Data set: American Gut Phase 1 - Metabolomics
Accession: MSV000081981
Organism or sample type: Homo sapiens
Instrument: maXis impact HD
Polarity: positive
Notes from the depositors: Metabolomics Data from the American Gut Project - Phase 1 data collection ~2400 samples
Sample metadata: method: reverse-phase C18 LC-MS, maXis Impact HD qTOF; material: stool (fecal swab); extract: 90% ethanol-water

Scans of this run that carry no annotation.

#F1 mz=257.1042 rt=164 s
mz 146.0424 | RelativeIntensity 96
mz 147.0373 | RelativeIntensity 462
mz 160.0476 | RelativeIntensity 376
mz 161.0481 | RelativeIntensity 141
mz 179.0027 | RelativeIntensity 149
mz 182.0580 | RelativeIntensity 291
mz 204.0708 | RelativeIntensity 215
mz 205.0157 | RelativeIntensity 124
mz 249.0430 | RelativeIntensity 144
mz 257.1029 | RelativeIntensity 999

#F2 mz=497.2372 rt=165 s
mz 437.2356 | RelativeIntensity 115
mz 438.2422 | RelativeIntensity 23
mz 495.2415 | RelativeIntensity 999
mz 497.2414 | RelativeIntensity 144

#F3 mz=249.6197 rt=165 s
mz 161.0654 | RelativeIntensity 555
mz 163.0294 | RelativeIntensity 200
mz 181.0422 | RelativeIntensity 154
mz 183.0805 | RelativeIntensity 282
mz 196.0854 | RelativeIntensity 76
mz 205.0922 | RelativeIntensity 531
mz 207.0549 | RelativeIntensity 525
mz 225.0663 | RelativeIntensity 74
mz 227.1044 | RelativeIntensity 999
mz 233.0688 | RelativeIntensity 203

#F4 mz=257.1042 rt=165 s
mz 147.0392 | RelativeIntensity 380
mz 160.0459 | RelativeIntensity 191
mz 161.0669 | RelativeIntensity 404
mz 174.0743 | RelativeIntensity 211
mz 182.0598 | RelativeIntensity 481
mz 183.0789 | RelativeIntensity 714
mz 205.0931 | RelativeIntensity 567
mz 207.0583 | RelativeIntensity 193
mz 227.1078 | RelativeIntensity 316
mz 257.1039 | RelativeIntensity 999

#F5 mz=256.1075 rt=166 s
mz 139.0522 | RelativeIntensity 113
mz 146.0460 | RelativeIntensity 57
mz 147.0408 | RelativeIntensity 72
mz 161.0625 | RelativeIntensity 147
mz 181.0627 | RelativeIntensity 81
mz 205.0932 | RelativeIntensity 124
mz 227.1033 | RelativeIntensity 136
mz 234.0909 | RelativeIntensity 54
mz 251.0828 | RelativeIntensity 84
mz 256.1076 | RelativeIntensity 999

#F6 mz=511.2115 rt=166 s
mz 163.0284 | RelativeIntensity 20
mz 207.0541 | RelativeIntensity 55
mz 251.0800 | RelativeIntensity 60
mz 277.0962 | RelativeIntensity 37
mz 393.2164 | RelativeIntensity 59
mz 394.2122 | RelativeIntensity 21
mz 451.2139 | RelativeIntensity 171
mz 452.2211 | RelativeIntensity 34
mz 509.2215 | RelativeIntensity 860
mz 511.2121 | RelativeIntensity 999

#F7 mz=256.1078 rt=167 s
mz 126.0446 | RelativeIntensity 68
mz 139.0528 | RelativeIntensity 107
mz 161.0644 | RelativeIntensity 81
mz 183.0758 | RelativeIntensity 74
mz 203.0697 | RelativeIntensity 78
mz 205.0916 | RelativeIntensity 112
mz 225.0891 | RelativeIntensity 71
mz 227.1055 | RelativeIntensity 80
mz 233.0696 | RelativeIntensity 55
mz 256.1060 | RelativeIntensity 999

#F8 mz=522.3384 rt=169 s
mz 89.0595 | RelativeIntensity 483
mz 133.0857 | RelativeIntensity 507
mz 177.1124 | RelativeIntensity 229
mz 221.1393 | RelativeIntensity 85
mz 271.1315 | RelativeIntensity 54
mz 503.3062 | RelativeIntensity 999
mz 504.3091 | RelativeIntensity 239
mz 505.3106 | RelativeIntensity 52
mz 520.3331 | RelativeIntensity 934
mz 522.3386 | RelativeIntensity 56

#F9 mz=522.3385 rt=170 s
mz 89.0593 | RelativeIntensity 414
mz 133.0856 | RelativeIntensity 400
mz 177.1125 | RelativeIntensity 218
mz 221.1380 | RelativeIntensity 58
mz 271.1318 | RelativeIntensity 39
mz 503.3063 | RelativeIntensity 999
mz 504.3094 | RelativeIntensity 200
mz 505.3123 | RelativeIntensity 59
mz 520.3326 | RelativeIntensity 857
mz 522.3366 | RelativeIntensity 44

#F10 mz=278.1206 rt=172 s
mz 155.0518 | RelativeIntensity 122
mz 160.0443 | RelativeIntensity 143
mz 175.0677 | RelativeIntensity 124
mz 181.0675 | RelativeIntensity 145
mz 183.0753 | RelativeIntensity 190
mz 205.0935 | RelativeIntensity 136
mz 207.0524 | RelativeIntensity 141
mz 227.1147 | RelativeIntensity 155
mz 248.8938 | RelativeIntensity 103
mz 278.1185 | RelativeIntensity 999

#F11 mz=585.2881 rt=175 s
mz 525.2901 | RelativeIntensity 135
mz 526.2884 | RelativeIntensity 43
mz 583.2947 | RelativeIntensity 999
mz 585.2888 | RelativeIntensity 880

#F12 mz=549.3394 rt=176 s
mz 87.0436 | RelativeIntensity 77
mz 89.0591 | RelativeIntensity 732
mz 133.0858 | RelativeIntensity 980
mz 134.0890 | RelativeIntensity 69
mz 177.1121 | RelativeIntensity 594
mz 221.1381 | RelativeIntensity 203
mz 265.1639 | RelativeIntensity 93
mz 309.1911 | RelativeIntensity 70
mz 503.3059 | RelativeIntensity 63
mz 547.3329 | RelativeIntensity 999

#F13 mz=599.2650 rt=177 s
mz 481.2614 | RelativeIntensity 65
mz 539.2703 | RelativeIntensity 120
mz 541.2773 | RelativeIntensity 36
mz 597.1792 | RelativeIntensity 36
mz 597.2748 | RelativeIntensity 999
mz 599.2657 | RelativeIntensity 844

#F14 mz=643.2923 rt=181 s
mz 324.2047 | RelativeIntensity 42
mz 400.7166 | RelativeIntensity 42
mz 497.2276 | RelativeIntensity 41
mz 525.2839 | RelativeIntensity 43
mz 583.2983 | RelativeIntensity 76
mz 584.3068 | RelativeIntensity 41
mz 602.0257 | RelativeIntensity 56
mz 641.0130 | RelativeIntensity 126
mz 641.2949 | RelativeIntensity 230
mz 643.2911 | RelativeIntensity 999

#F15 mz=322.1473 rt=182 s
mz 133.0845 | RelativeIntensity 104
mz 146.0387 | RelativeIntensity 141
mz 160.0471 | RelativeIntensity 145
mz 164.0703 | RelativeIntensity 268
mz 168.0529 | RelativeIntensity 99
mz 188.1034 | RelativeIntensity 111
mz 225.0925 | RelativeIntensity 145
mz 271.1266 | RelativeIntensity 143
mz 320.2028 | RelativeIntensity 226
mz 322.1492 | RelativeIntensity 999

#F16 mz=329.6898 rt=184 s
mz 89.0593 | RelativeIntensity 999
mz 133.0854 | RelativeIntensity 731
mz 144.0773 | RelativeIntensity 627
mz 166.0910 | RelativeIntensity 614
mz 177.1122 | RelativeIntensity 315
mz 188.1039 | RelativeIntensity 501
mz 210.1195 | RelativeIntensity 107
mz 253.0883 | RelativeIntensity 78
mz 283.1792 | RelativeIntensity 104
mz 295.0964 | RelativeIntensity 194

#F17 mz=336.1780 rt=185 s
mz 89.0589 | RelativeIntensity 999
mz 133.0849 | RelativeIntensity 670
mz 144.0763 | RelativeIntensity 713
mz 166.0907 | RelativeIntensity 917
mz 188.1010 | RelativeIntensity 390
mz 240.1133 | RelativeIntensity 266
mz 251.0806 | RelativeIntensity 279
mz 277.0939 | RelativeIntensity 368
mz 315.1598 | RelativeIntensity 760
mz 329.1854 | RelativeIntensity 586

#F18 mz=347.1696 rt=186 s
mz 89.0594 | RelativeIntensity 43
mz 133.0835 | RelativeIntensity 27
mz 142.0388 | RelativeIntensity 25
mz 147.0461 | RelativeIntensity 32
mz 177.1113 | RelativeIntensity 53
mz 197.0889 | RelativeIntensity 25
mz 277.0887 | RelativeIntensity 28
mz 295.1065 | RelativeIntensity 41
mz 345.1645 | RelativeIntensity 33
mz 347.1674 | RelativeIntensity 999

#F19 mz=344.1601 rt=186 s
mz 89.0583 | RelativeIntensity 124
mz 103.0395 | RelativeIntensity 87
mz 138.0327 | RelativeIntensity 97
mz 147.0664 | RelativeIntensity 166
mz 177.0611 | RelativeIntensity 104
mz 177.1162 | RelativeIntensity 87
mz 225.0899 | RelativeIntensity 207
mz 247.0823 | RelativeIntensity 103
mz 293.1425 | RelativeIntensity 118
mz 344.1587 | RelativeIntensity 999

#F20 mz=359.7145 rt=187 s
mz 89.0592 | RelativeIntensity 999
mz 133.0850 | RelativeIntensity 651
mz 144.0773 | RelativeIntensity 539
mz 166.0904 | RelativeIntensity 810
mz 177.1115 | RelativeIntensity 278
mz 188.1039 | RelativeIntensity 694
mz 210.1175 | RelativeIntensity 366
mz 251.0803 | RelativeIntensity 245
mz 337.1711 | RelativeIntensity 352
mz 351.2019 | RelativeIntensity 722

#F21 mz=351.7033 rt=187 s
mz 89.0591 | RelativeIntensity 999
mz 90.0624 | RelativeIntensity 66
mz 133.0858 | RelativeIntensity 497
mz 144.0777 | RelativeIntensity 600
mz 166.0901 | RelativeIntensity 562
mz 177.1117 | RelativeIntensity 214
mz 188.1031 | RelativeIntensity 230
mz 210.1177 | RelativeIntensity 59
mz 232.1311 | RelativeIntensity 131
mz 283.1755 | RelativeIntensity 69

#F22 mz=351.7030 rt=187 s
mz 89.0590 | RelativeIntensity 999
mz 133.0850 | RelativeIntensity 667
mz 144.0771 | RelativeIntensity 554
mz 166.0904 | RelativeIntensity 582
mz 175.0970 | RelativeIntensity 53
mz 177.1120 | RelativeIntensity 306
mz 188.1035 | RelativeIntensity 341
mz 210.1159 | RelativeIntensity 185
mz 221.1400 | RelativeIntensity 70
mz 283.1761 | RelativeIntensity 60

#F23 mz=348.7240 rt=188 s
mz 89.0594 | RelativeIntensity 999
mz 133.0854 | RelativeIntensity 762
mz 144.0774 | RelativeIntensity 255
mz 155.0993 | RelativeIntensity 188
mz 166.0896 | RelativeIntensity 280
mz 177.1124 | RelativeIntensity 555
mz 199.1274 | RelativeIntensity 125
mz 221.1402 | RelativeIntensity 225
mz 340.2122 | RelativeIntensity 127
mz 347.1814 | RelativeIntensity 175

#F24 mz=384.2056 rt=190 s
mz 89.0593 | RelativeIntensity 78
mz 133.0857 | RelativeIntensity 58
mz 144.0793 | RelativeIntensity 51
mz 166.0917 | RelativeIntensity 40
mz 177.1128 | RelativeIntensity 19
mz 188.1053 | RelativeIntensity 27
mz 373.2128 | RelativeIntensity 31
mz 381.6962 | RelativeIntensity 38
mz 382.2007 | RelativeIntensity 36
mz 384.2057 | RelativeIntensity 999

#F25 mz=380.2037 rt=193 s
mz 89.0595 | RelativeIntensity 999
mz 103.0377 | RelativeIntensity 370
mz 133.0870 | RelativeIntensity 646
mz 144.0784 | RelativeIntensity 290
mz 166.0912 | RelativeIntensity 383
mz 173.0788 | RelativeIntensity 437
mz 177.1124 | RelativeIntensity 504
mz 188.1033 | RelativeIntensity 345
mz 232.1311 | RelativeIntensity 269
mz 373.2148 | RelativeIntensity 491

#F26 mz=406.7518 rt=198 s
mz 80.0538 | RelativeIntensity 103
mz 89.0588 | RelativeIntensity 907
mz 102.0672 | RelativeIntensity 115
mz 124.0808 | RelativeIntensity 254
mz 133.0861 | RelativeIntensity 999
mz 146.0948 | RelativeIntensity 117
mz 155.1009 | RelativeIntensity 264
mz 177.1126 | RelativeIntensity 439
mz 199.1254 | RelativeIntensity 149
mz 221.1368 | RelativeIntensity 112

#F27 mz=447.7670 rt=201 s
mz 89.0587 | RelativeIntensity 999
mz 133.0850 | RelativeIntensity 899
mz 144.0771 | RelativeIntensity 272
mz 166.0915 | RelativeIntensity 371
mz 177.1121 | RelativeIntensity 590
mz 188.1061 | RelativeIntensity 295
mz 210.1137 | RelativeIntensity 248
mz 254.1454 | RelativeIntensity 264
mz 439.2549 | RelativeIntensity 590
mz 439.7544 | RelativeIntensity 275

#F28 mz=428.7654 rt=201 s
mz 80.0552 | RelativeIntensity 145
mz 89.0592 | RelativeIntensity 979
mz 102.0681 | RelativeIntensity 119
mz 133.0856 | RelativeIntensity 999
mz 134.0910 | RelativeIntensity 96
mz 155.0995 | RelativeIntensity 337
mz 164.1053 | RelativeIntensity 77
mz 177.1121 | RelativeIntensity 578
mz 199.1273 | RelativeIntensity 159
mz 221.1391 | RelativeIntensity 187

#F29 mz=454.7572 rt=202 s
mz 89.0588 | RelativeIntensity 858
mz 133.0869 | RelativeIntensity 999
mz 155.0973 | RelativeIntensity 416
mz 177.1139 | RelativeIntensity 725
mz 195.0921 | RelativeIntensity 491
mz 203.0776 | RelativeIntensity 658
mz 210.1118 | RelativeIntensity 658
mz 243.1519 | RelativeIntensity 541
mz 446.7416 | RelativeIntensity 608
mz 453.2013 | RelativeIntensity 550

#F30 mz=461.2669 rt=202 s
mz 89.0592 | RelativeIntensity 961
mz 133.0854 | RelativeIntensity 999
mz 144.0775 | RelativeIntensity 356
mz 166.0908 | RelativeIntensity 383
mz 177.1121 | RelativeIntensity 550
mz 188.1044 | RelativeIntensity 470
mz 210.1172 | RelativeIntensity 247
mz 221.1387 | RelativeIntensity 211
mz 232.1301 | RelativeIntensity 188
mz 254.1438 | RelativeIntensity 134

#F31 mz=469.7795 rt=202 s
mz 89.0589 | RelativeIntensity 908
mz 133.0849 | RelativeIntensity 999
mz 144.0787 | RelativeIntensity 282
mz 166.0911 | RelativeIntensity 296
mz 177.1110 | RelativeIntensity 469
mz 188.1026 | RelativeIntensity 472
mz 210.1153 | RelativeIntensity 354
mz 254.1441 | RelativeIntensity 416
mz 461.2693 | RelativeIntensity 765
mz 461.7716 | RelativeIntensity 341

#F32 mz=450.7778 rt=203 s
mz 80.0538 | RelativeIntensity 111
mz 89.0591 | RelativeIntensity 961
mz 102.0670 | RelativeIntensity 155
mz 124.0811 | RelativeIntensity 176
mz 133.0858 | RelativeIntensity 999
mz 146.0938 | RelativeIntensity 114
mz 155.0975 | RelativeIntensity 272
mz 177.1118 | RelativeIntensity 575
mz 199.1265 | RelativeIntensity 235
mz 221.1403 | RelativeIntensity 268

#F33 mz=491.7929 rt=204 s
mz 89.0588 | RelativeIntensity 999
mz 133.0860 | RelativeIntensity 726
mz 144.0788 | RelativeIntensity 189
mz 166.0896 | RelativeIntensity 259
mz 177.1118 | RelativeIntensity 337
mz 188.1040 | RelativeIntensity 345
mz 221.1379 | RelativeIntensity 225
mz 480.7982 | RelativeIntensity 167
mz 483.2787 | RelativeIntensity 772
mz 483.7819 | RelativeIntensity 424

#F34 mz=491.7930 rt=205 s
mz 89.0593 | RelativeIntensity 999
mz 133.0856 | RelativeIntensity 736
mz 166.0915 | RelativeIntensity 320
mz 177.1112 | RelativeIntensity 257
mz 188.1033 | RelativeIntensity 404
mz 210.1168 | RelativeIntensity 366
mz 232.1288 | RelativeIntensity 277
mz 254.1469 | RelativeIntensity 222
mz 483.2809 | RelativeIntensity 536
mz 483.7834 | RelativeIntensity 340

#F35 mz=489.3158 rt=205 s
mz 89.0590 | RelativeIntensity 934
mz 133.0849 | RelativeIntensity 999
mz 166.0908 | RelativeIntensity 617
mz 177.1138 | RelativeIntensity 941
mz 188.1055 | RelativeIntensity 424
mz 232.1277 | RelativeIntensity 413
mz 254.1436 | RelativeIntensity 461
mz 483.2791 | RelativeIntensity 722
mz 487.2643 | RelativeIntensity 801
mz 487.7689 | RelativeIntensity 424

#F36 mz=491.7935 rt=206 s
mz 89.0598 | RelativeIntensity 766
mz 133.0868 | RelativeIntensity 999
mz 144.0773 | RelativeIntensity 314
mz 166.0911 | RelativeIntensity 643
mz 177.1113 | RelativeIntensity 506
mz 188.1035 | RelativeIntensity 539
mz 232.1292 | RelativeIntensity 335
mz 254.1446 | RelativeIntensity 211
mz 483.2790 | RelativeIntensity 602
mz 483.7757 | RelativeIntensity 348

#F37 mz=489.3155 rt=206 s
mz 89.0587 | RelativeIntensity 909
mz 103.0403 | RelativeIntensity 193
mz 133.0860 | RelativeIntensity 999
mz 144.0758 | RelativeIntensity 376
mz 173.0794 | RelativeIntensity 217
mz 177.1117 | RelativeIntensity 330
mz 298.1694 | RelativeIntensity 197
mz 480.8023 | RelativeIntensity 188
mz 483.2796 | RelativeIntensity 492
mz 487.2621 | RelativeIntensity 560

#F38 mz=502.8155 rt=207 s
mz 89.0594 | RelativeIntensity 894
mz 133.0853 | RelativeIntensity 999
mz 144.0757 | RelativeIntensity 176
mz 155.0994 | RelativeIntensity 106
mz 166.0904 | RelativeIntensity 146
mz 177.1139 | RelativeIntensity 484
mz 188.1024 | RelativeIntensity 317
mz 221.1396 | RelativeIntensity 141
mz 265.1652 | RelativeIntensity 182
mz 501.2645 | RelativeIntensity 453

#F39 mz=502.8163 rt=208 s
mz 89.0591 | RelativeIntensity 999
mz 133.0856 | RelativeIntensity 773
mz 144.0779 | RelativeIntensity 130
mz 166.0901 | RelativeIntensity 301
mz 177.1127 | RelativeIntensity 539
mz 188.1069 | RelativeIntensity 171
mz 199.1256 | RelativeIntensity 102
mz 210.1187 | RelativeIntensity 140
mz 221.1367 | RelativeIntensity 136
mz 501.2624 | RelativeIntensity 386

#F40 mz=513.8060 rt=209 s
mz 89.0594 | RelativeIntensity 842
mz 133.0854 | RelativeIntensity 999
mz 177.1124 | RelativeIntensity 448
mz 188.1036 | RelativeIntensity 215
mz 221.1395 | RelativeIntensity 258
mz 232.1334 | RelativeIntensity 257
mz 276.1550 | RelativeIntensity 191
mz 505.2969 | RelativeIntensity 298
mz 505.7913 | RelativeIntensity 338
mz 513.8006 | RelativeIntensity 360

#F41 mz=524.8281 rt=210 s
mz 89.0588 | RelativeIntensity 816
mz 133.0858 | RelativeIntensity 999
mz 144.0787 | RelativeIntensity 140
mz 166.0933 | RelativeIntensity 339
mz 177.1126 | RelativeIntensity 572
mz 188.1035 | RelativeIntensity 255
mz 210.1172 | RelativeIntensity 223
mz 221.1383 | RelativeIntensity 184
mz 243.1510 | RelativeIntensity 190
mz 523.2744 | RelativeIntensity 446

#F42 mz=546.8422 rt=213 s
mz 87.0434 | RelativeIntensity 158
mz 89.0589 | RelativeIntensity 999
mz 133.0854 | RelativeIntensity 916
mz 177.1121 | RelativeIntensity 422
mz 178.1172 | RelativeIntensity 116
mz 188.1011 | RelativeIntensity 130
mz 210.1161 | RelativeIntensity 287
mz 221.1393 | RelativeIntensity 193
mz 276.1553 | RelativeIntensity 127
mz 545.2912 | RelativeIntensity 152

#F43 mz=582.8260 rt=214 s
mz 89.0593 | RelativeIntensity 162
mz 133.0870 | RelativeIntensity 183
mz 177.1113 | RelativeIntensity 90
mz 254.1440 | RelativeIntensity 103
mz 571.3357 | RelativeIntensity 171
mz 571.8420 | RelativeIntensity 93
mz 579.8408 | RelativeIntensity 187
mz 580.3430 | RelativeIntensity 166
mz 580.8494 | RelativeIntensity 106
mz 582.8240 | RelativeIntensity 999

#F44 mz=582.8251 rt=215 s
mz 89.0589 | RelativeIntensity 429
mz 133.0864 | RelativeIntensity 543
mz 177.1124 | RelativeIntensity 316
mz 199.1249 | RelativeIntensity 107
mz 221.1393 | RelativeIntensity 140
mz 571.3348 | RelativeIntensity 118
mz 571.8315 | RelativeIntensity 103
mz 579.8445 | RelativeIntensity 185
mz 580.8549 | RelativeIntensity 107
mz 582.8251 | RelativeIntensity 999

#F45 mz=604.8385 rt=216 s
mz 89.0593 | RelativeIntensity 138
mz 133.0855 | RelativeIntensity 207
mz 210.1140 | RelativeIntensity 83
mz 232.1302 | RelativeIntensity 99
mz 593.3477 | RelativeIntensity 177
mz 593.8477 | RelativeIntensity 92
mz 601.3310 | RelativeIntensity 81
mz 601.8564 | RelativeIntensity 335
mz 602.3588 | RelativeIntensity 195
mz 604.8385 | RelativeIntensity 999

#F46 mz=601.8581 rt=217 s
mz 89.0598 | RelativeIntensity 501
mz 133.0857 | RelativeIntensity 637
mz 166.0928 | RelativeIntensity 215
mz 177.1128 | RelativeIntensity 659
mz 232.1296 | RelativeIntensity 372
mz 276.1624 | RelativeIntensity 150
mz 593.3480 | RelativeIntensity 669
mz 593.8465 | RelativeIntensity 336
mz 594.3500 | RelativeIntensity 221
mz 601.8572 | RelativeIntensity 999

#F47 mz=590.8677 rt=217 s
mz 89.0589 | RelativeIntensity 839
mz 133.0870 | RelativeIntensity 999
mz 166.0876 | RelativeIntensity 292
mz 177.1133 | RelativeIntensity 496
mz 188.1051 | RelativeIntensity 247
mz 199.1259 | RelativeIntensity 209
mz 210.1159 | RelativeIntensity 187
mz 221.1380 | RelativeIntensity 341
mz 232.1318 | RelativeIntensity 196
mz 589.3166 | RelativeIntensity 416

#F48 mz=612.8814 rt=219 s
mz 89.0591 | RelativeIntensity 648
mz 133.0852 | RelativeIntensity 999
mz 177.1107 | RelativeIntensity 432
mz 188.1039 | RelativeIntensity 205
mz 210.1170 | RelativeIntensity 128
mz 221.1395 | RelativeIntensity 311
mz 254.1432 | RelativeIntensity 199
mz 468.2493 | RelativeIntensity 116
mz 611.3256 | RelativeIntensity 267
mz 612.8842 | RelativeIntensity 141

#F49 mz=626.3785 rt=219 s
mz 89.0596 | RelativeIntensity 204
mz 133.0855 | RelativeIntensity 274
mz 155.0993 | RelativeIntensity 61
mz 177.1127 | RelativeIntensity 220
mz 221.1374 | RelativeIntensity 141
mz 622.0336 | RelativeIntensity 61
mz 623.0298 | RelativeIntensity 999
mz 623.8730 | RelativeIntensity 140
mz 624.0341 | RelativeIntensity 328
mz 624.3740 | RelativeIntensity 91

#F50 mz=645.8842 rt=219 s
mz 89.0589 | RelativeIntensity 403
mz 133.0850 | RelativeIntensity 288
mz 177.1127 | RelativeIntensity 220
mz 634.8964 | RelativeIntensity 160
mz 635.4017 | RelativeIntensity 205
mz 637.3724 | RelativeIntensity 446
mz 643.4114 | RelativeIntensity 226
mz 643.9080 | RelativeIntensity 227
mz 644.0168 | RelativeIntensity 118
mz 645.8860 | RelativeIntensity 999

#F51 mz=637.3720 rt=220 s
mz 87.0449 | RelativeIntensity 265
mz 89.0590 | RelativeIntensity 999
mz 133.0858 | RelativeIntensity 960
mz 144.0780 | RelativeIntensity 231
mz 177.1129 | RelativeIntensity 582
mz 188.1038 | RelativeIntensity 252
mz 210.1209 | RelativeIntensity 313
mz 221.1395 | RelativeIntensity 318
mz 232.1315 | RelativeIntensity 241
mz 634.3489 | RelativeIntensity 267

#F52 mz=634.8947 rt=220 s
mz 89.0593 | RelativeIntensity 754
mz 124.0811 | RelativeIntensity 167
mz 133.0852 | RelativeIntensity 999
mz 177.1141 | RelativeIntensity 388
mz 221.1315 | RelativeIntensity 159
mz 232.1281 | RelativeIntensity 136
mz 254.1391 | RelativeIntensity 146
mz 353.2199 | RelativeIntensity 186
mz 633.3442 | RelativeIntensity 415
mz 634.8948 | RelativeIntensity 239

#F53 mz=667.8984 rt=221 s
mz 89.0584 | RelativeIntensity 338
mz 133.0871 | RelativeIntensity 434
mz 177.1135 | RelativeIntensity 183
mz 188.1062 | RelativeIntensity 143
mz 656.9061 | RelativeIntensity 115
mz 659.3829 | RelativeIntensity 245
mz 659.8897 | RelativeIntensity 188
mz 665.4268 | RelativeIntensity 243
mz 665.9211 | RelativeIntensity 167
mz 667.8989 | RelativeIntensity 999

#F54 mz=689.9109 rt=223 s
mz 89.0604 | RelativeIntensity 221
mz 133.0856 | RelativeIntensity 302
mz 177.1179 | RelativeIntensity 130
mz 221.1374 | RelativeIntensity 176
mz 678.9163 | RelativeIntensity 171
mz 681.3964 | RelativeIntensity 283
mz 681.9012 | RelativeIntensity 210
mz 687.4363 | RelativeIntensity 372
mz 687.9363 | RelativeIntensity 373
mz 689.9156 | RelativeIntensity 999

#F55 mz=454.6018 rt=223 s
mz 89.0590 | RelativeIntensity 999
mz 102.0682 | RelativeIntensity 283
mz 133.0856 | RelativeIntensity 842
mz 146.0942 | RelativeIntensity 168
mz 155.0997 | RelativeIntensity 302
mz 166.0903 | RelativeIntensity 209
mz 177.1128 | RelativeIntensity 469
mz 188.1055 | RelativeIntensity 450
mz 199.1293 | RelativeIntensity 225
mz 221.1385 | RelativeIntensity 194

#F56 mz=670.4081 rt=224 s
mz 89.0588 | RelativeIntensity 751
mz 133.0856 | RelativeIntensity 999
mz 155.1001 | RelativeIntensity 236
mz 177.1124 | RelativeIntensity 953
mz 199.1259 | RelativeIntensity 366
mz 221.1403 | RelativeIntensity 231
mz 243.1521 | RelativeIntensity 194
mz 265.1659 | RelativeIntensity 217
mz 667.8974 | RelativeIntensity 227
mz 668.4056 | RelativeIntensity 144

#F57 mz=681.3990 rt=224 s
mz 89.0590 | RelativeIntensity 524
mz 133.0854 | RelativeIntensity 999
mz 177.1140 | RelativeIntensity 352
mz 178.1152 | RelativeIntensity 203
mz 188.1005 | RelativeIntensity 154
mz 210.1160 | RelativeIntensity 200
mz 221.1427 | RelativeIntensity 102
mz 254.1462 | RelativeIntensity 175
mz 656.9001 | RelativeIntensity 134
mz 679.4244 | RelativeIntensity 111

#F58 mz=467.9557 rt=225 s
mz 89.0596 | RelativeIntensity 952
mz 124.0830 | RelativeIntensity 300
mz 133.0856 | RelativeIntensity 999
mz 144.0781 | RelativeIntensity 227
mz 155.0979 | RelativeIntensity 201
mz 166.0916 | RelativeIntensity 277
mz 177.1130 | RelativeIntensity 584
mz 188.1024 | RelativeIntensity 280
mz 215.1285 | RelativeIntensity 324
mz 221.1362 | RelativeIntensity 345

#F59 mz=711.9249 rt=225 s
mz 89.0600 | RelativeIntensity 377
mz 133.0881 | RelativeIntensity 438
mz 177.1109 | RelativeIntensity 319
mz 221.1424 | RelativeIntensity 200
mz 254.1463 | RelativeIntensity 180
mz 703.4073 | RelativeIntensity 364
mz 703.9185 | RelativeIntensity 242
mz 709.4469 | RelativeIntensity 632
mz 709.9409 | RelativeIntensity 271
mz 711.9232 | RelativeIntensity 999

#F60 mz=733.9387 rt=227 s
mz 89.0592 | RelativeIntensity 994
mz 133.0853 | RelativeIntensity 999
mz 144.0784 | RelativeIntensity 286
mz 166.0863 | RelativeIntensity 244
mz 177.1122 | RelativeIntensity 859
mz 257.1924 | RelativeIntensity 244
mz 285.1888 | RelativeIntensity 281
mz 731.4653 | RelativeIntensity 835
mz 731.9567 | RelativeIntensity 324
mz 733.9354 | RelativeIntensity 990

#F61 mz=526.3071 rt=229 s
mz 89.0589 | RelativeIntensity 516
mz 133.0864 | RelativeIntensity 999
mz 134.0914 | RelativeIntensity 330
mz 144.0749 | RelativeIntensity 261
mz 166.0918 | RelativeIntensity 417
mz 177.1135 | RelativeIntensity 455
mz 188.1012 | RelativeIntensity 281
mz 221.1380 | RelativeIntensity 269
mz 232.1303 | RelativeIntensity 469
mz 254.1410 | RelativeIntensity 440

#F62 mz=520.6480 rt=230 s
mz 80.0544 | RelativeIntensity 111
mz 89.0591 | RelativeIntensity 576
mz 102.0672 | RelativeIntensity 171
mz 124.0803 | RelativeIntensity 224
mz 133.0854 | RelativeIntensity 999
mz 146.0943 | RelativeIntensity 119
mz 155.0993 | RelativeIntensity 254
mz 177.1144 | RelativeIntensity 431
mz 199.1271 | RelativeIntensity 98
mz 221.1376 | RelativeIntensity 125

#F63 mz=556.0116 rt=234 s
mz 87.0429 | RelativeIntensity 266
mz 89.0584 | RelativeIntensity 999
mz 124.0803 | RelativeIntensity 302
mz 133.0873 | RelativeIntensity 820
mz 166.0880 | RelativeIntensity 219
mz 177.1110 | RelativeIntensity 420
mz 199.1247 | RelativeIntensity 360
mz 210.1186 | RelativeIntensity 241
mz 221.1394 | RelativeIntensity 364
mz 232.1294 | RelativeIntensity 256

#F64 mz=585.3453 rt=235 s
mz 89.0582 | RelativeIntensity 999
mz 133.0856 | RelativeIntensity 858
mz 166.0908 | RelativeIntensity 335
mz 177.1132 | RelativeIntensity 967
mz 210.1141 | RelativeIntensity 318
mz 215.1293 | RelativeIntensity 508
mz 221.1376 | RelativeIntensity 367
mz 279.8190 | RelativeIntensity 251
mz 567.3369 | RelativeIntensity 473
mz 585.3402 | RelativeIntensity 569

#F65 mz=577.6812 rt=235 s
mz 89.0586 | RelativeIntensity 999
mz 102.0680 | RelativeIntensity 440
mz 124.0805 | RelativeIntensity 271
mz 133.0862 | RelativeIntensity 827
mz 155.0997 | RelativeIntensity 416
mz 177.1133 | RelativeIntensity 560
mz 199.1264 | RelativeIntensity 194
mz 221.1406 | RelativeIntensity 257
mz 222.1432 | RelativeIntensity 155
mz 232.1314 | RelativeIntensity 165

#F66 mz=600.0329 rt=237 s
mz 89.0581 | RelativeIntensity 570
mz 133.0857 | RelativeIntensity 999
mz 144.0760 | RelativeIntensity 238
mz 155.0968 | RelativeIntensity 440
mz 166.0918 | RelativeIntensity 279
mz 177.1116 | RelativeIntensity 644
mz 188.1032 | RelativeIntensity 204
mz 221.1383 | RelativeIntensity 281
mz 243.1546 | RelativeIntensity 250
mz 254.1428 | RelativeIntensity 350

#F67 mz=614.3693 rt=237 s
mz 87.0462 | RelativeIntensity 205
mz 89.0592 | RelativeIntensity 611
mz 102.0680 | RelativeIntensity 196
mz 124.0803 | RelativeIntensity 323
mz 133.0889 | RelativeIntensity 999
mz 177.1114 | RelativeIntensity 614
mz 188.1023 | RelativeIntensity 388
mz 221.1370 | RelativeIntensity 285
mz 232.1304 | RelativeIntensity 187
mz 308.1917 | RelativeIntensity 210

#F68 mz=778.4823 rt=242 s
mz 83.0451 | RelativeIntensity 77
mz 133.0878 | RelativeIntensity 135
mz 195.1317 | RelativeIntensity 69
mz 215.1275 | RelativeIntensity 999
mz 259.1562 | RelativeIntensity 113
mz 303.1817 | RelativeIntensity 148
mz 743.4429 | RelativeIntensity 95
mz 761.4637 | RelativeIntensity 79
mz 762.4722 | RelativeIntensity 100
mz 778.4745 | RelativeIntensity 732

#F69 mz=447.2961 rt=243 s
mz 189.1600 | RelativeIntensity 36
mz 189.2320 | RelativeIntensity 32
mz 269.1905 | RelativeIntensity 32
mz 291.2596 | RelativeIntensity 37
mz 355.0763 | RelativeIntensity 34
mz 369.8527 | RelativeIntensity 41
mz 428.3163 | RelativeIntensity 160
mz 429.3303 | RelativeIntensity 59
mz 431.1877 | RelativeIntensity 48
mz 447.2924 | RelativeIntensity 999

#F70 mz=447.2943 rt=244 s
mz 86.0955 | RelativeIntensity 45
mz 126.0905 | RelativeIntensity 44
mz 138.9423 | RelativeIntensity 30
mz 180.1063 | RelativeIntensity 29
mz 210.0707 | RelativeIntensity 28
mz 271.1968 | RelativeIntensity 30
mz 387.2094 | RelativeIntensity 28
mz 428.3138 | RelativeIntensity 111
mz 429.3193 | RelativeIntensity 55
mz 447.2945 | RelativeIntensity 999

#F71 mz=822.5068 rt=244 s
mz 89.0575 | RelativeIntensity 241
mz 111.0815 | RelativeIntensity 107
mz 116.0599 | RelativeIntensity 116
mz 133.0866 | RelativeIntensity 278
mz 215.1272 | RelativeIntensity 721
mz 216.1283 | RelativeIntensity 208
mz 259.1493 | RelativeIntensity 177
mz 303.1844 | RelativeIntensity 241
mz 639.3472 | RelativeIntensity 147
mz 822.5140 | RelativeIntensity 999

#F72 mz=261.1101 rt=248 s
mz 86.0974 | RelativeIntensity 426
mz 88.0715 | RelativeIntensity 999
mz 96.9963 | RelativeIntensity 407
mz 102.0541 | RelativeIntensity 444
mz 109.0964 | RelativeIntensity 444
mz 115.9993 | RelativeIntensity 407
mz 145.1033 | RelativeIntensity 500
mz 151.1145 | RelativeIntensity 851
mz 185.9749 | RelativeIntensity 703
mz 251.7824 | RelativeIntensity 518

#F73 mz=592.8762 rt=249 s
mz 89.0585 | RelativeIntensity 217
mz 102.0695 | RelativeIntensity 210
mz 133.0858 | RelativeIntensity 365
mz 146.0935 | RelativeIntensity 126
mz 191.1300 | RelativeIntensity 186
mz 199.1367 | RelativeIntensity 181
mz 268.1691 | RelativeIntensity 117
mz 450.4659 | RelativeIntensity 117
mz 466.2340 | RelativeIntensity 162
mz 591.3348 | RelativeIntensity 999

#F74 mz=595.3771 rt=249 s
mz 89.0622 | RelativeIntensity 879
mz 133.0876 | RelativeIntensity 613
mz 168.1108 | RelativeIntensity 437
mz 177.1130 | RelativeIntensity 630
mz 188.1059 | RelativeIntensity 607
mz 199.1310 | RelativeIntensity 999
mz 246.1484 | RelativeIntensity 431
mz 592.3372 | RelativeIntensity 976
mz 592.8641 | RelativeIntensity 511
mz 593.3342 | RelativeIntensity 919

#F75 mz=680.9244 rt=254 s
mz 89.0581 | RelativeIntensity 378
mz 133.0862 | RelativeIntensity 602
mz 177.1098 | RelativeIntensity 488
mz 191.1246 | RelativeIntensity 374
mz 199.1268 | RelativeIntensity 393
mz 246.1469 | RelativeIntensity 299
mz 678.4504 | RelativeIntensity 248
mz 678.9520 | RelativeIntensity 358
mz 679.3842 | RelativeIntensity 893
mz 680.9266 | RelativeIntensity 999

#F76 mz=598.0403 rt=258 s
mz 87.0433 | RelativeIntensity 235
mz 89.0592 | RelativeIntensity 999
mz 102.0679 | RelativeIntensity 443
mz 133.0856 | RelativeIntensity 906
mz 134.0903 | RelativeIntensity 383
mz 155.0992 | RelativeIntensity 252
mz 168.1110 | RelativeIntensity 227
mz 177.1140 | RelativeIntensity 775
mz 210.1196 | RelativeIntensity 252
mz 221.1386 | RelativeIntensity 405

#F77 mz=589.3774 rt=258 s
mz 89.0592 | RelativeIntensity 681
mz 102.0676 | RelativeIntensity 166
mz 103.0742 | RelativeIntensity 237
mz 124.0834 | RelativeIntensity 237
mz 133.0855 | RelativeIntensity 999
mz 136.0088 | RelativeIntensity 194
mz 177.1137 | RelativeIntensity 697
mz 235.1523 | RelativeIntensity 213
mz 558.0121 | RelativeIntensity 204
mz 586.0509 | RelativeIntensity 355

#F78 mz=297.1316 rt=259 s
mz 175.1107 | RelativeIntensity 80
mz 189.1677 | RelativeIntensity 80
mz 217.0167 | RelativeIntensity 109
mz 222.1132 | RelativeIntensity 93
mz 234.0459 | RelativeIntensity 129
mz 237.1513 | RelativeIntensity 90
mz 246.9200 | RelativeIntensity 87
mz 252.9186 | RelativeIntensity 90
mz 277.8517 | RelativeIntensity 74
mz 297.1287 | RelativeIntensity 999

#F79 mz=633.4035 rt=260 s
mz 89.0600 | RelativeIntensity 558
mz 124.0812 | RelativeIntensity 307
mz 129.0865 | RelativeIntensity 179
mz 133.0855 | RelativeIntensity 999
mz 168.1077 | RelativeIntensity 285
mz 175.1114 | RelativeIntensity 262
mz 177.1131 | RelativeIntensity 615
mz 239.1356 | RelativeIntensity 276
mz 287.6903 | RelativeIntensity 188
mz 300.7038 | RelativeIntensity 168

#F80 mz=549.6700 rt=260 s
mz 89.0597 | RelativeIntensity 999
mz 102.0670 | RelativeIntensity 304
mz 131.0729 | RelativeIntensity 182
mz 133.0881 | RelativeIntensity 621
mz 144.0759 | RelativeIntensity 242
mz 173.1021 | RelativeIntensity 198
mz 177.1058 | RelativeIntensity 251
mz 230.8050 | RelativeIntensity 212
mz 235.1546 | RelativeIntensity 207
mz 257.1705 | RelativeIntensity 244

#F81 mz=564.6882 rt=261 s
mz 89.0591 | RelativeIntensity 829
mz 102.0668 | RelativeIntensity 215
mz 133.0871 | RelativeIntensity 999
mz 144.0753 | RelativeIntensity 184
mz 146.0951 | RelativeIntensity 204
mz 153.1006 | RelativeIntensity 185
mz 173.1161 | RelativeIntensity 194
mz 177.1102 | RelativeIntensity 374
mz 188.1035 | RelativeIntensity 268
mz 283.1744 | RelativeIntensity 218

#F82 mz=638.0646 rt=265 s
mz 89.0590 | RelativeIntensity 762
mz 117.0919 | RelativeIntensity 234
mz 133.0858 | RelativeIntensity 999
mz 146.0952 | RelativeIntensity 235
mz 155.0998 | RelativeIntensity 160
mz 168.1089 | RelativeIntensity 252
mz 177.1136 | RelativeIntensity 577
mz 202.1191 | RelativeIntensity 131
mz 221.1374 | RelativeIntensity 223
mz 638.0565 | RelativeIntensity 171

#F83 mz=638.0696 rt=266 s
mz 80.0542 | RelativeIntensity 248
mz 87.0433 | RelativeIntensity 193
mz 89.0589 | RelativeIntensity 999
mz 102.0666 | RelativeIntensity 225
mz 133.0863 | RelativeIntensity 962
mz 147.1012 | RelativeIntensity 289
mz 151.0849 | RelativeIntensity 211
mz 168.1064 | RelativeIntensity 239
mz 177.1101 | RelativeIntensity 342
mz 636.3890 | RelativeIntensity 214

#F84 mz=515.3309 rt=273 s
mz 89.0583 | RelativeIntensity 974
mz 102.0662 | RelativeIntensity 411
mz 117.0902 | RelativeIntensity 252
mz 124.0793 | RelativeIntensity 317
mz 129.0907 | RelativeIntensity 248
mz 131.0904 | RelativeIntensity 569
mz 133.0857 | RelativeIntensity 999
mz 146.0957 | RelativeIntensity 523
mz 168.1087 | RelativeIntensity 306
mz 177.1125 | RelativeIntensity 267

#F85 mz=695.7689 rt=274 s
mz 85.0640 | RelativeIntensity 278
mz 87.0419 | RelativeIntensity 345
mz 89.0588 | RelativeIntensity 972
mz 124.0802 | RelativeIntensity 350
mz 131.0891 | RelativeIntensity 417
mz 133.0850 | RelativeIntensity 999
mz 147.1003 | RelativeIntensity 267
mz 177.1135 | RelativeIntensity 660
mz 191.1288 | RelativeIntensity 363
mz 221.1401 | RelativeIntensity 425

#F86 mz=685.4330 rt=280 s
mz 87.0437 | RelativeIntensity 165
mz 89.0586 | RelativeIntensity 672
mz 129.0904 | RelativeIntensity 151
mz 133.0847 | RelativeIntensity 999
mz 146.0984 | RelativeIntensity 144
mz 168.1080 | RelativeIntensity 150
mz 175.1092 | RelativeIntensity 129
mz 177.1132 | RelativeIntensity 502
mz 191.1276 | RelativeIntensity 167
mz 221.1373 | RelativeIntensity 192

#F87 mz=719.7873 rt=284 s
mz 87.0432 | RelativeIntensity 160
mz 89.0573 | RelativeIntensity 389
mz 133.0858 | RelativeIntensity 999
mz 151.0857 | RelativeIntensity 194
mz 175.0986 | RelativeIntensity 173
mz 175.1155 | RelativeIntensity 180
mz 177.1070 | RelativeIntensity 240
mz 206.1364 | RelativeIntensity 180
mz 219.1380 | RelativeIntensity 178
mz 239.1438 | RelativeIntensity 199

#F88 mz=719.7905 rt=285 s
mz 87.0428 | RelativeIntensity 190
mz 89.0591 | RelativeIntensity 589
mz 102.0654 | RelativeIntensity 208
mz 103.0735 | RelativeIntensity 166
mz 124.0793 | RelativeIntensity 143
mz 131.0666 | RelativeIntensity 164
mz 133.0863 | RelativeIntensity 999
mz 177.1151 | RelativeIntensity 470
mz 221.1342 | RelativeIntensity 143
mz 277.8518 | RelativeIntensity 159

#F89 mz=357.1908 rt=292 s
mz 98.9819 | RelativeIntensity 71
mz 127.9040 | RelativeIntensity 76
mz 161.0055 | RelativeIntensity 104
mz 164.9794 | RelativeIntensity 64
mz 181.1595 | RelativeIntensity 84
mz 243.2066 | RelativeIntensity 74
mz 302.9247 | RelativeIntensity 66
mz 313.1665 | RelativeIntensity 84
mz 330.8631 | RelativeIntensity 66
mz 357.1938 | RelativeIntensity 999

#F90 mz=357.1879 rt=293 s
mz 133.1046 | RelativeIntensity 47
mz 147.1918 | RelativeIntensity 44
mz 172.0061 | RelativeIntensity 47
mz 176.1551 | RelativeIntensity 65
mz 191.1070 | RelativeIntensity 58
mz 233.1567 | RelativeIntensity 77
mz 292.2257 | RelativeIntensity 89
mz 355.0502 | RelativeIntensity 40
mz 355.2650 | RelativeIntensity 74
mz 357.1865 | RelativeIntensity 999

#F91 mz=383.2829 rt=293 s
mz 133.0865 | RelativeIntensity 21
mz 171.1388 | RelativeIntensity 999
mz 172.1410 | RelativeIntensity 119
mz 365.2528 | RelativeIntensity 73
mz 381.1918 | RelativeIntensity 22

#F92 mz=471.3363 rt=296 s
mz 89.0590 | RelativeIntensity 27
mz 133.0862 | RelativeIntensity 30
mz 171.1383 | RelativeIntensity 999
mz 172.1425 | RelativeIntensity 106
mz 453.3058 | RelativeIntensity 157
mz 454.3068 | RelativeIntensity 33
mz 471.3374 | RelativeIntensity 43

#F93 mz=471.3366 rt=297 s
mz 89.0593 | RelativeIntensity 27
mz 133.0853 | RelativeIntensity 27
mz 171.1383 | RelativeIntensity 999
mz 172.1409 | RelativeIntensity 102
mz 453.3065 | RelativeIntensity 173
mz 454.3079 | RelativeIntensity 38
mz 471.3307 | RelativeIntensity 52

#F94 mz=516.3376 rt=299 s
mz 89.0590 | RelativeIntensity 58
mz 133.0867 | RelativeIntensity 45
mz 171.1384 | RelativeIntensity 999
mz 172.1419 | RelativeIntensity 81
mz 177.1124 | RelativeIntensity 24
mz 497.3317 | RelativeIntensity 168
mz 498.3338 | RelativeIntensity 45
mz 514.3586 | RelativeIntensity 201
mz 516.3334 | RelativeIntensity 101

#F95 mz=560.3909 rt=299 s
mz 89.0597 | RelativeIntensity 37
mz 133.0860 | RelativeIntensity 50
mz 171.1383 | RelativeIntensity 999
mz 172.1417 | RelativeIntensity 120
mz 177.1105 | RelativeIntensity 35
mz 541.3580 | RelativeIntensity 214
mz 542.3624 | RelativeIntensity 71
mz 558.3848 | RelativeIntensity 459
mz 560.3909 | RelativeIntensity 31

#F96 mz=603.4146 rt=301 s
mz 89.0597 | RelativeIntensity 100
mz 118.0937 | RelativeIntensity 26
mz 133.0874 | RelativeIntensity 149
mz 171.1390 | RelativeIntensity 999
mz 172.1416 | RelativeIntensity 134
mz 177.1114 | RelativeIntensity 29
mz 463.2521 | RelativeIntensity 25
mz 585.3857 | RelativeIntensity 174
mz 586.3940 | RelativeIntensity 37
mz 603.4156 | RelativeIntensity 174

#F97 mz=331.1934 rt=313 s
mz 82.0727 | RelativeIntensity 85
mz 85.0977 | RelativeIntensity 82
mz 93.0690 | RelativeIntensity 82
mz 107.0562 | RelativeIntensity 114
mz 149.1343 | RelativeIntensity 999
mz 150.1361 | RelativeIntensity 111
mz 179.1396 | RelativeIntensity 91
mz 217.1450 | RelativeIntensity 91
mz 242.2528 | RelativeIntensity 97
mz 329.2082 | RelativeIntensity 111

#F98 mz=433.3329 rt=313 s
mz 119.0869 | RelativeIntensity 386
mz 341.2500 | RelativeIntensity 258
mz 359.2486 | RelativeIntensity 246
mz 397.2807 | RelativeIntensity 292
mz 397.3116 | RelativeIntensity 246
mz 405.1614 | RelativeIntensity 999
mz 415.2173 | RelativeIntensity 324
mz 415.3152 | RelativeIntensity 539
mz 423.1714 | RelativeIntensity 654
mz 430.1348 | RelativeIntensity 252

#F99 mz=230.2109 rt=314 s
mz 85.0997 | RelativeIntensity 93
mz 136.8439 | RelativeIntensity 127
mz 153.9144 | RelativeIntensity 106
mz 202.2127 | RelativeIntensity 999
mz 203.2177 | RelativeIntensity 199
mz 211.1392 | RelativeIntensity 113
mz 212.2011 | RelativeIntensity 742
mz 212.2379 | RelativeIntensity 93
mz 222.9882 | RelativeIntensity 100
mz 230.2101 | RelativeIntensity 944

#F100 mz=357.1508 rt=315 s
mz 85.0630 | RelativeIntensity 84
mz 157.0994 | RelativeIntensity 90
mz 183.0889 | RelativeIntensity 90
mz 189.1627 | RelativeIntensity 78
mz 213.1684 | RelativeIntensity 87
mz 254.1668 | RelativeIntensity 87
mz 332.3098 | RelativeIntensity 81
mz 333.1852 | RelativeIntensity 168
mz 355.2670 | RelativeIntensity 114
mz 357.1465 | RelativeIntensity 999
